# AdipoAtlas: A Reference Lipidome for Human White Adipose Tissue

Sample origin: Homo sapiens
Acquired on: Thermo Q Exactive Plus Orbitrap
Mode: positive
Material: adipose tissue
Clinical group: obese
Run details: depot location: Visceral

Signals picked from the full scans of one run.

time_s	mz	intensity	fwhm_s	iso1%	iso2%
434	165.077	1.5e6	2	-	-
434	167.093	7.6e5	9	-	-
434	190.109	6.6e5	27	-	-
434	154.098	6.3e5	45	-	-
434	202.109	5.9e5	4	-	-
434	222.055	5.5e5	3	-	-
434	158.093	5.3e5	4	-	-
434	156.077	5.2e5	8	-	-
434	164.101	4.8e5	3	-	-
434	177.077	4.8e5	3	-	-
436	216.086	1.3e6	5	-	-
436	157.975	2.9e6	3	-	-
436	186.996	2.0e6	3	-	-
436	222.005	1.1e6	3	-	-
437	297.155	2.4e6	3	12	-
437	151.098	1.7e6	2	-	-
437	341.119	1.1e6	3	-	-
437	165.114	1.1e6	9	-	-
437	178.109	7.4e5	4	10	-
437	342.212	6.6e5	3	-	-
437	335.110	5.5e5	3	-	-
437	761.589	4.5e5	3	-	-
438	176.093	4.9e5	13	-	-
439	223.064	5.0e5	3	-	-
439	177.077	4.7e5	5	-	-
440	151.098	1.6e6	4	-	-
440	315.184	5.4e5	2	-	-
441	161.082	1.5e6	6	-	-
441	152.082	9.2e5	3	-	-
441	202.109	5.8e5	11	-	-
442	157.975	2.7e6	4	-	-
442	200.997	2.3e6	4	-	-
442	165.051	2.1e6	6	12	-
442	186.996	1.8e6	2	6	-
442	158.013	1.7e6	4	5	-
442	180.979	1.5e6	2	-	-
442	540.331	1.5e6	2	51	-
442	199.039	1.2e6	4	-	-
442	222.005	1.2e6	2	-	-
442	199.999	1.1e6	4	-	-
442	262.982	8.7e5	2	-	-
442	518.318	7.0e5	2	57	-
442	211.013	6.7e5	2	-	-
442	760.586	6.6e5	4	49	-
442	158.973	6.4e5	4	-	-
442	758.570	5.7e5	2	54	-
442	183.062	5.6e5	6	-	-
442	158.154	5.5e5	2	-	-
446	815.700	2.4e6	3	50	11
446	186.996	2.2e6	2	-	-
446	268.999	1.6e6	3	-	-
446	562.344	1.5e6	3	53	-
446	813.685	6.5e5	3	60	-
446	202.975	6.4e5	5	-	-
446	164.921	6.3e5	8	-	-
446	284.972	5.8e5	7	-	-
446	650.439	5.7e5	5	37	-
446	202.969	5.0e5	8	-	-
446	185.959	4.5e5	5	-	-
447	190.109	6.4e5	8	-	-
447	787.669	5.4e5	3	44	-
448	188.093	4.5e5	8	-	-
450	165.051	2.3e6	16	-	-
450	815.700	1.8e6	2	-	-
450	158.013	1.4e6	16	-	-
450	186.996	1.2e6	2	-	-
450	199.999	1.1e6	2	-	-
450	199.039	1.1e6	16	-	-
450	262.982	8.1e5	2	-	-
450	211.013	6.5e5	2	-	-
450	787.669	6.2e5	2	-	-
450	161.082	1.6e6	7	-	-
450	167.093	6.9e5	16	9	-
450	202.109	6.8e5	8	-	-
450	223.064	5.6e5	7	-	-
451	165.077	1.4e6	15	8	-
451	156.077	5.1e5	13	-	-
453	180.978	1.4e6	9	-	-
453	184.145	5.6e5	9	-	-
453	167.129	5.7e5	13	-	-
454	151.098	1.5e6	3	10	-
454	165.114	8.3e5	8	-	-
454	190.109	6.2e5	11	12	-
454	222.005	9.9e5	8	-	-
454	761.653	9.1e5	4	43	-
454	789.685	8.6e5	5	46	13
455	186.996	1.5e6	3	-	-
455	268.999	1.0e6	5	-	-
455	540.832	7.7e5	14	36	-
457	175.985	6.9e5	8	-	-
458	165.114	8.6e5	3	-	-
458	833.650	2.3e6	8	52	-
459	733.622	2.5e6	6	47	13
459	186.995	1.7e6	3	-	-
459	425.311	9.6e5	6	-	-
459	199.189	7.1e5	12	-	-
459	158.154	5.8e5	14	-	-
459	268.998	1.6e6	4	-	-
459	184.073	7.9e5	3	-	-
459	284.972	6.4e5	4	-	-
